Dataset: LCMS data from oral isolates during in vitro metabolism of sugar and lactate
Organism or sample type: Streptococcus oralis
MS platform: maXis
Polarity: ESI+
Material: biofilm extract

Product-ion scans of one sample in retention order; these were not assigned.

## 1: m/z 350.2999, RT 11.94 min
128.1118;5%|166.9747;6%|184.0769;5%|238.9219;4%|255.2313;4%|
282.8989;4%|303.2291;5%|304.0094;6%|307.1545;5%|308.8485;4%|
309.2214;6%|310.2263;4%|313.2923;6%|327.2246;6%|331.2728;4%|
336.1628;5%|350.3006;100%

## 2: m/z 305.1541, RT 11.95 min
171.1226;14%|213.2360;11%|227.1860;12%|238.8942;11%|248.9271;11%|
264.2274;15%|286.1148;12%|303.1702;24%|305.1566;100%

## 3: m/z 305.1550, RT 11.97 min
214.9105;10%|222.8959;10%|230.8364;5%|280.9141;8%|283.1133;7%|
287.2337;6%|303.2432;7%|305.1570;100%

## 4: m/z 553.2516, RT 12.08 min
100.0783;3%|184.8907;3%|204.0376;3%|232.9245;4%|236.9175;3%|
252.2648;3%|253.2825;3%|264.2691;16%|265.2506;3%|265.2560;3%|
266.2794;4%|266.8545;4%|282.2735;3%|282.8890;2%|325.9480;3%|
330.9254;4%|388.8562;5%|398.1892;4%|400.2252;3%|407.3879;4%|
419.1884;14%|420.1839;3%|421.1888;3%|482.5089;4%|489.9870;3%|
509.2842;3%|518.4957;5%|519.4763;4%|536.5046;7%|536.5475;2%|
537.5007;8%|550.6253;6%|551.3635;3%|551.4994;3%|551.6345;5%|
553.2548;100%

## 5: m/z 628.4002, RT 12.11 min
160.0328;7%|177.1207;15%|200.9478;8%|209.0717;11%|233.9766;7%|
277.9034;8%|287.1763;14%|308.9465;12%|339.2461;6%|339.7778;13%|
349.2975;10%|357.8974;12%|360.1336;7%|362.9211;9%|376.9821;8%|
424.9055;14%|432.8354;10%|440.9095;9%|461.3123;10%|494.8936;7%|
502.9397;10%|503.2567;9%|515.1758;9%|534.8568;10%|547.1981;8%|
561.8670;11%|565.0842;14%|575.1060;10%|584.9174;9%|625.0295;8%|
625.4308;7%|626.4216;11%|628.4059;100%

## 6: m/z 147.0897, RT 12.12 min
94.0670;20%|103.9550;17%|104.0065;15%|105.9611;17%|107.0960;9%|
109.0865;9%|120.0783;16%|121.9678;12%|123.9673;15%|131.9655;23%|
132.0821;14%|134.0939;48%|135.1049;100%|135.1278;18%|136.1059;12%|
147.0878;20%

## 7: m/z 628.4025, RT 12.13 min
158.9645;5%|191.0241;6%|200.9562;5%|218.9202;4%|265.2799;6%|
276.8658;5%|288.9355;10%|315.1905;8%|336.9113;5%|339.2900;6%|
356.8365;4%|357.2350;5%|361.0935;5%|376.9666;6%|397.8238;4%|
401.0297;5%|407.2833;6%|411.1684;4%|430.8790;5%|438.1764;7%|
446.8131;5%|481.9973;6%|486.9210;4%|537.7788;4%|541.9869;4%|
554.8832;6%|557.8359;7%|560.8201;4%|566.4854;5%|567.4568;5%|
574.8005;5%|597.2216;5%|624.7639;3%|626.4116;5%|626.4464;4%|
628.4093;100%

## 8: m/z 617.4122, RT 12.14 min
117.0875;100%|173.0730;62%|220.1735;79%|244.1958;57%|255.2532;51%|
265.1665;51%|266.1656;49%|270.9076;58%|278.9128;49%|289.1526;51%|
316.9348;66%|323.2156;58%|327.2391;51%|330.2703;64%|344.2497;69%|
351.9583;66%|396.8716;60%|408.7788;65%|416.9433;74%|438.0473;60%|
447.3223;79%|477.9749;52%|480.2162;60%|483.8605;65%|505.2856;53%|
539.9964;56%|552.2890;53%|557.1545;52%|558.0098;51%|588.8806;62%|
591.6705;51%|596.0209;64%|614.4296;53%|615.3825;62%|615.5286;75%|
617.4165;55%

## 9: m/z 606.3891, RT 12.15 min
132.9871;11%|134.9983;8%|184.0742;8%|184.9095;9%|185.1288;9%|
200.9618;8%|217.1100;9%|218.9231;7%|230.8938;8%|236.1735;11%|
238.9558;12%|240.1972;9%|265.9611;7%|280.0840;8%|290.1688;10%|
336.9296;7%|337.1013;13%|364.9537;11%|372.9432;9%|376.1748;7%|
382.9096;12%|391.3521;9%|394.2947;11%|401.2768;8%|402.8411;8%|
411.8991;7%|494.7606;8%|517.3824;8%|543.0252;10%|559.7506;8%|
565.2260;12%|573.5176;12%|603.4036;14%|603.4501;8%|604.4189;12%|
606.3944;100%

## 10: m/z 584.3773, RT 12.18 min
144.0765;5%|161.1146;6%|228.1109;7%|262.9382;10%|265.1697;12%|
268.2672;11%|276.8658;12%|293.8656;6%|308.8870;6%|309.1879;7%|
313.2747;6%|314.8654;10%|318.9220;8%|328.3236;8%|329.2402;7%|
331.1968;7%|336.9186;11%|362.2403;10%|363.1499;8%|378.8275;6%|
379.9245;7%|403.2287;11%|471.2480;6%|479.0655;6%|502.2837;8%|
516.0704;6%|517.2466;8%|521.3056;9%|543.0206;5%|547.8220;7%|
550.1769;5%|566.4948;5%|581.4113;9%|582.3600;6%|584.3813;100%

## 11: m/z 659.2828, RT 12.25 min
132.9849;2%|184.0771;2%|190.9308;2%|226.8803;2%|233.7576;2%|
250.0181;1%|264.2665;2%|273.1267;2%|280.8875;2%|296.9033;2%|
358.1499;2%|391.1593;2%|392.1586;2%|398.8966;2%|405.9071;1%|
408.8757;2%|413.2416;1%|420.2623;2%|502.5027;2%|505.0489;2%|
510.3045;2%|520.8745;1%|522.9205;1%|533.7530;2%|601.8418;1%|
602.5157;2%|616.2127;1%|639.3193;2%|648.7793;2%|655.4880;3%|
657.4388;2%|659.2869;100%

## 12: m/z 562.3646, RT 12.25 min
147.1168;8%|217.0956;7%|219.0883;8%|220.9362;6%|221.1286;8%|
262.9223;9%|274.0617;10%|305.2428;5%|317.2859;11%|330.9689;14%|
419.2551;9%|424.1308;10%|427.3050;12%|427.8730;8%|430.8587;9%|
436.7823;5%|449.8644;8%|496.2629;13%|517.3286;7%|517.9897;6%|
524.7061;16%|531.8007;8%|534.3510;11%|541.4963;7%|559.4069;11%|
559.4237;9%|559.5392;11%|559.8124;13%|560.4066;7%|562.3685;100%

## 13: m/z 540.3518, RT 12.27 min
135.0007;4%|184.8881;4%|200.9480;5%|231.0664;4%|237.9971;4%|
252.9027;5%|254.2433;4%|264.2698;4%|265.2705;3%|267.1409;4%|
270.9734;5%|276.8628;4%|278.8932;5%|305.1212;4%|336.9190;4%|
350.3065;4%|364.2776;4%|392.8067;4%|396.9196;6%|427.8442;4%|
441.3112;4%|464.2583;4%|472.9004;4%|473.9180;5%|479.8461;4%|
498.9668;3%|517.6547;4%|536.5801;4%|537.5437;4%|537.5608;4%|
537.6187;3%|537.8636;9%|538.0286;4%|538.4950;3%|538.5869;4%|
540.3540;100%

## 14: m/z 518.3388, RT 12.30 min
226.9582;10%|249.1126;8%|301.0568;8%|311.8815;5%|313.3066;6%|
321.1974;7%|340.3541;7%|421.8466;6%|429.7645;8%|447.3057;5%|
447.9120;5%|475.2444;6%|475.3789;5%|479.3000;7%|480.2732;4%|
487.8000;10%|495.9170;5%|515.3821;16%|516.3552;5%|516.3945;8%|
516.4822;5%|518.3412;100%

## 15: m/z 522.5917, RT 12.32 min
148.9595;3%|184.8879;3%|210.1868;4%|215.0767;4%|220.9302;2%|
230.9633;4%|232.0141;3%|245.1516;4%|246.1404;3%|265.2054;2%|
265.2670;4%|270.3144;4%|271.3238;3%|286.0139;4%|304.9714;4%|
312.8733;4%|319.9180;2%|348.8995;4%|360.3413;2%|381.2913;3%|
388.8639;3%|392.8536;2%|411.8830;2%|425.2337;2%|434.2650;4%|
458.1033;3%|488.3230;5%|517.9258;2%|518.3357;5%|519.3383;4%|
519.8662;4%|522.5961;100%

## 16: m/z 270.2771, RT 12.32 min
95.0850;7%|135.0024;7%|149.1320;5%|177.1683;5%|193.1951;3%|
222.1150;5%|241.0771;8%|247.1343;9%|268.1505;6%|268.2607;4%|
270.2787;100%

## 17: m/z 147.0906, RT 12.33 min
94.0785;14%|103.9598;10%|104.9586;9%|105.9539;10%|106.0071;9%|
115.0561;14%|116.9971;9%|120.0795;23%|121.9700;11%|123.9628;17%|
131.0593;9%|132.0683;12%|133.9597;12%|134.0953;56%|135.1034;100%|
147.0915;11%

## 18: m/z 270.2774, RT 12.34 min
134.9983;9%|154.9131;6%|157.1006;12%|173.1384;8%|185.0990;9%|
251.0165;7%|251.2057;7%|270.2786;100%

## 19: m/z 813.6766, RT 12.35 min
98.9842;2%|104.1080;2%|107.9607;2%|125.0009;4%|127.0037;2%|
129.9861;2%|159.1176;2%|166.0579;2%|166.1528;3%|183.1654;2%|
184.0732;100%|185.0720;11%|186.0751;2%|227.2040;2%|310.3158;2%|
330.8600;2%|350.2018;2%|367.2690;2%|374.2896;2%|436.3328;3%|
449.2311;2%|464.1077;2%|489.1853;3%|494.5615;2%|499.3175;2%|
557.3659;2%|587.2540;2%|627.5228;2%|699.3667;2%|796.6050;2%|
810.5553;2%|810.6117;2%|810.8800;2%|811.6053;3%|811.6577;4%|
813.6805;21%

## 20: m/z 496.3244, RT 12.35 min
150.1277;9%|163.1470;12%|189.0104;10%|208.8846;10%|213.2128;8%|
216.9312;9%|217.1052;17%|301.2104;9%|357.1409;9%|361.2523;12%|
370.2079;8%|386.1488;9%|401.2928;9%|412.2385;8%|429.1497;12%|
436.2247;10%|453.3448;9%|456.3075;6%|457.2688;8%|479.2834;11%|
481.8662;13%|493.3274;7%|494.2738;5%|494.5654;35%|496.3258;100%

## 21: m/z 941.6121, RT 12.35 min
150.1252;11%|184.0688;13%|226.9491;11%|286.1990;9%|301.2169;13%|
391.1474;9%|475.3136;9%|522.6060;12%|531.2542;12%|531.3184;11%|
535.3308;11%|555.9432;10%|578.4038;8%|579.7017;8%|579.9125;15%|
597.3237;11%|654.6011;8%|659.3542;21%|660.3575;15%|661.3603;15%|
662.4561;12%|685.2855;12%|685.3654;14%|688.2845;9%|724.2583;10%|
779.5594;16%|779.7369;12%|780.5486;11%|781.5609;13%|805.5840;12%|
835.0414;9%|896.4902;10%|935.1489;9%|937.6024;9%|938.6188;8%|
941.6118;100%

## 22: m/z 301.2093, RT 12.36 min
118.0933;6%|123.1245;6%|143.0964;5%|154.0844;6%|167.0957;6%|
183.1654;6%|188.1714;8%|201.1877;6%|213.8672;6%|240.2378;5%|
241.2370;7%|257.2399;6%|258.2492;25%|259.2514;6%|260.2859;4%|
275.2577;7%|276.2603;8%|277.2270;6%|289.1324;6%|299.1915;7%|
301.2109;100%

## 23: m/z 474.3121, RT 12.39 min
160.0328;9%|197.9825;9%|200.9507;9%|218.9586;9%|221.1714;7%|
223.1932;9%|270.9536;10%|270.9831;4%|271.9833;7%|289.1562;8%|
313.3172;10%|336.3163;10%|380.1421;12%|397.3994;10%|405.2417;9%|
408.3164;7%|471.3043;5%|472.1344;5%|472.2901;7%|472.3417;6%|
472.4761;9%|474.3162;100%

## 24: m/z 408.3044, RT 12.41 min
108.0425;6%|122.0578;7%|130.0020;8%|135.0052;7%|137.0827;8%|
138.0548;7%|150.0886;8%|151.0876;7%|164.1070;8%|178.1202;26%|
179.1208;11%|181.0972;7%|184.0727;28%|189.0186;8%|192.1362;10%|
193.1397;7%|206.1493;21%|220.1695;13%|221.1743;89%|222.1803;17%|
228.1951;7%|236.1605;39%|245.1079;7%|249.1670;7%|250.1773;100%|
251.1800;22%|254.9449;7%|264.2663;8%|265.2689;8%|266.1731;31%|
267.1862;6%|321.2507;6%|342.2696;7%|362.3026;23%|363.3083;10%|
406.2277;9%

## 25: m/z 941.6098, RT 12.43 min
173.1202;10%|200.9648;11%|202.9814;10%|226.9461;15%|236.1645;7%|
288.9295;7%|302.2148;7%|310.9227;7%|347.1027;9%|353.0158;8%|
356.9005;7%|364.9044;8%|394.8840;7%|410.3820;7%|430.9164;8%|
433.1502;9%|497.3030;12%|523.3254;8%|524.3230;8%|553.3000;7%|
554.2584;9%|559.5309;9%|580.8334;7%|590.7852;7%|659.3546;22%|
660.3601;17%|685.3705;10%|685.4370;7%|686.1406;8%|725.5930;8%|
738.0567;8%|779.5833;16%|779.7151;7%|850.6769;7%|857.3829;8%|
941.6121;100%

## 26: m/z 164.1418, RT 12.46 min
117.0725;8%|121.0859;12%|132.0776;13%|134.0974;41%|135.1030;50%|
136.1052;16%|148.1115;19%|149.1169;18%|150.1180;9%|162.1066;9%|
164.1436;100%

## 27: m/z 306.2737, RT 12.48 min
140.1053;28%|153.0757;26%|304.2889;39%|306.2738;100%

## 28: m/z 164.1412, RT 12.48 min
106.0662;12%|120.0806;16%|121.0859;8%|133.0859;4%|134.0984;24%|
135.1049;38%|148.1161;13%|149.1190;20%|153.0732;7%|164.1428;100%

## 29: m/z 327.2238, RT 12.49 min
181.1590;14%|191.1729;8%|196.1860;10%|204.9199;15%|224.2083;12%|
248.2464;12%|284.2938;45%|285.2760;13%|285.3077;13%|286.3099;39%|
287.3080;11%|289.2612;8%|311.1351;9%|312.1594;12%|314.1528;10%|
327.2238;100%

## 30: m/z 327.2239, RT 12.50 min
109.0991;5%|121.1035;4%|123.1180;6%|125.0912;5%|135.1234;9%|
141.1297;6%|153.1373;6%|178.1687;7%|182.1569;6%|194.1924;5%|
199.1605;7%|248.2497;4%|261.1538;6%|266.2555;6%|271.2586;5%|
283.2643;5%|284.2633;9%|284.2930;5%|286.3107;11%|286.7114;3%|
286.8327;3%|287.3183;4%|289.2444;6%|295.1331;5%|295.1742;7%|
310.3092;4%|325.3163;6%|327.2266;100%

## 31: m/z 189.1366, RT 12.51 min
110.9739;10%|134.0993;22%|135.0956;13%|135.1141;12%|140.0724;9%|
142.9585;7%|149.1199;25%|172.1031;13%|174.1142;9%|189.1374;100%

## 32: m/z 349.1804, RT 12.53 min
184.0771;13%|185.8907;10%|252.0963;7%|259.8592;12%|290.9290;7%|
307.2805;10%|310.2075;12%|311.2318;18%|347.2921;17%|349.1836;100%

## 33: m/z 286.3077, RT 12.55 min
135.0053;4%|144.0933;4%|149.1466;3%|171.1488;5%|200.1643;4%|
216.9166;2%|217.1085;4%|227.0962;4%|268.3069;4%|284.2958;11%|
284.3369;4%|284.7498;2%|286.3093;100%

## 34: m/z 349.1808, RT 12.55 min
126.0926;9%|149.1345;10%|221.0427;11%|262.2450;9%|264.9690;8%|
307.1895;8%|311.2422;9%|335.1749;9%|347.2882;8%|349.1823;100%

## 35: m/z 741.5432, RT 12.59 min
124.1247;5%|136.1105;6%|155.0865;8%|175.9466;7%|201.1594;5%|
218.1142;6%|225.0971;6%|226.9462;5%|262.9512;8%|292.2984;6%|
304.9089;6%|336.9114;6%|381.2964;100%|381.8589;6%|382.1351;5%|
382.3054;17%|384.6955;5%|422.3331;8%|430.9121;5%|460.2913;6%|
536.1233;6%|537.5067;6%|559.4919;9%|588.5764;7%|599.4951;6%|
672.6323;6%|676.0020;6%|682.4786;11%|690.4481;7%|695.0105;6%|
698.4987;6%|725.4963;5%|737.5538;5%|738.4296;7%|738.5688;6%|
739.6903;6%

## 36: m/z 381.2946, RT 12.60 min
105.0688;4%|109.1032;3%|122.0954;4%|158.9647;3%|167.0392;2%|
184.0744;3%|208.1376;4%|210.9032;3%|239.2361;3%|243.9504;3%|
281.1745;3%|285.2540;2%|310.9334;2%|316.1880;2%|354.1874;2%|
357.1902;3%|364.2814;3%|365.3420;2%|375.1684;2%|379.1766;1%|
379.2580;3%|379.2851;2%|381.2974;100%

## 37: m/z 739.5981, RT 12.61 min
120.9720;15%|135.0038;11%|154.0721;9%|159.1102;10%|226.1765;13%|
241.1052;10%|249.2541;8%|298.8957;12%|313.8425;10%|315.2226;8%|
320.8730;8%|362.9342;9%|368.8883;9%|379.1185;9%|380.2819;9%|
381.2975;100%|382.3001;42%|383.2957;9%|385.2307;8%|388.7819;9%|
421.8959;7%|452.1977;8%|466.9122;9%|533.9003;9%|536.5063;12%|
556.4694;9%|559.4311;8%|559.4791;8%|560.0574;8%|579.2088;10%|
599.4996;10%|600.9341;8%|671.3585;8%|683.4847;11%|697.5055;8%|
736.4846;10%

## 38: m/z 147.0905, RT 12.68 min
103.9559;12%|105.9478;4%|107.0699;7%|120.0804;24%|121.9645;8%|
123.9630;6%|126.9634;5%|131.0571;7%|131.9620;8%|132.0676;6%|
132.9619;4%|133.0882;4%|133.9619;15%|134.0965;26%|134.1211;5%|
134.9544;7%|135.1047;100%|136.9967;3%|147.0918;16%

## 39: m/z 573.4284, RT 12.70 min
133.0904;8%|184.8915;9%|185.8906;10%|226.9431;8%|236.1553;6%|
252.8519;7%|275.1631;13%|289.1595;9%|313.0002;8%|319.2172;12%|
356.2690;10%|389.0249;14%|402.3262;5%|420.8702;8%|436.8652;7%|
441.3610;10%|447.2551;8%|482.7668;10%|505.0353;6%|514.9094;8%|
570.5381;7%|571.2942;11%|571.3275;10%|571.4036;6%|571.5225;7%|
571.6462;7%|573.4294;100%

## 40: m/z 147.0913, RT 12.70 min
96.0771;8%|103.9548;9%|105.9542;12%|106.0646;23%|106.9889;9%|
107.0733;10%|117.0725;7%|119.0707;11%|120.0824;13%|121.0902;9%|
121.9668;22%|122.0981;13%|123.9645;17%|131.9609;10%|133.9597;7%|
134.0966;77%|135.1041;100%|136.0664;4%|136.1107;8%|136.9990;4%|
137.0712;8%|144.9780;13%|145.0744;9%|147.0929;29%
